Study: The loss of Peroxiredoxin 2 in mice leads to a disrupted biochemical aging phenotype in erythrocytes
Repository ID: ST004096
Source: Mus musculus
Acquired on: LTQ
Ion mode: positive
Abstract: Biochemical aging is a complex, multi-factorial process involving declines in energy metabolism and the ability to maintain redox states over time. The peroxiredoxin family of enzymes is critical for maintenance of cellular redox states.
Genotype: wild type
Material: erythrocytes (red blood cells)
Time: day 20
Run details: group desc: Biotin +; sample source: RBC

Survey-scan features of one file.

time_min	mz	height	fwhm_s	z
4.58	304.1	2.2e4	6	-
4.58	563.4	2.1e4	2	-
4.58	433.3	2.1e4	2	-
4.58	311.2	1.6e4	6	-
4.58	624.9	1.5e4	1	-
4.58	385.3	1.5e4	8	-
4.59	328.2	1.9e4	9	-
4.59	573.1	1.5e4	2	-
4.59	372.2	3.5e4	2	-
4.59	575.7	1.8e4	2	-
4.59	371.3	1.8e4	3	-
4.59	465.2	1.4e4	2	-
4.59	536.2	1.2e4	4	-
4.60	388.1	8.7e4	2	-
4.60	391.0	7.2e4	2	1
4.60	129.1	6.4e4	82	-
4.60	317.3	3.7e4	3	-
4.60	373.2	3.5e4	4	-
4.60	584.0	2.1e4	2	-
4.60	374.2	1.8e4	4	-
4.60	327.2	1.7e4	4	-
4.60	574.2	1.6e4	3	-
4.61	114.1	6.3e4	91	-
4.61	284.2	5.4e4	2	-
4.61	285.2	4.2e4	2	-
4.61	306.2	2.2e4	2	-
4.61	116.2	2.0e4	30	-
4.61	288.0	1.9e4	8	-
4.61	585.2	1.7e4	3	1
4.61	326.3	1.4e4	4	-
4.61	293.2	1.4e4	9	-
4.61	595.1	2.9e4	2	-
4.61	312.2	2.5e4	6	-
4.61	310.1	1.5e4	8	-
4.61	318.2	1.4e4	10	-
4.61	590.5	1.3e4	4	-
4.62	337.2	8.5e4	2	1
4.62	643.8	3.6e4	2	-
4.62	345.1	2.1e4	2	-
4.62	322.2	1.8e4	7	-
4.62	340.3	1.8e4	3	-
4.62	425.2	1.7e4	4	-
4.62	424.1	1.3e4	3	-
4.62	400.2	1.3e4	3	-
4.62	650.9	1.3e4	2	-
4.63	826.6	9.0e4	2	1
4.63	313.2	8.6e4	2	-
4.63	418.3	6.5e4	3	-
4.63	220.1	3.8e4	4	-
4.63	810.9	3.5e4	8	-
4.63	329.0	3.3e4	4	-
4.63	433.3	3.0e4	2	1
4.63	810.5	2.8e4	6	-
4.63	408.9	2.8e4	4	-
4.63	413.0	2.6e4	8	-
4.63	606.0	2.4e4	2	1
4.63	398.1	2.3e4	2	-
4.63	399.2	2.3e4	2	-
4.63	360.1	2.1e4	2	-
4.63	375.2	2.1e4	2	-
4.63	648.9	1.9e4	2	-
4.63	724.4	1.8e4	2	1
4.63	524.0	1.8e4	2	-
4.63	447.2	1.8e4	2	-
4.63	403.2	1.7e4	4	-
4.63	346.2	1.7e4	2	-
4.63	320.1	1.7e4	4	-
4.63	305.2	1.7e4	2	-
4.63	607.5	1.6e4	1	-
4.63	608.5	1.5e4	3	-
4.63	428.0	1.4e4	3	-
4.63	352.1	1.3e4	7	-
4.63	806.3	1.2e4	2	-
4.64	335.2	3.8e4	2	-
4.64	246.1	2.7e4	9	-
4.64	283.1	2.2e4	14	-
4.64	618.3	2.1e4	2	1
4.64	407.5	1.8e4	5	-
4.64	453.3	1.7e4	3	-
4.64	529.4	1.3e4	2	-
4.64	207.0	5.4e4	25	-
4.64	440.1	4.2e4	2	-
4.64	261.1	3.3e4	4	-
4.64	267.2	3.3e4	2	-
4.64	412.6	2.1e4	6	-
4.64	302.1	1.8e4	7	-
4.64	404.1	1.8e4	5	-
4.64	458.4	1.3e4	2	-
4.65	628.8	2.2e4	2	-
4.65	620.9	1.6e4	3	-
4.65	836.6	1.2e4	2	-
4.65	174.1	5.5e4	72	-
4.65	639.0	3.4e4	4	-
4.65	628.0	2.3e4	2	-
4.66	651.1	2.6e4	2	1
4.66	232.9	1.7e4	2	-
4.66	641.5	1.4e4	3	-
4.67	409.9	2.7e4	8	-
4.67	811.4	2.7e4	4	-
4.67	650.1	2.6e4	1	-
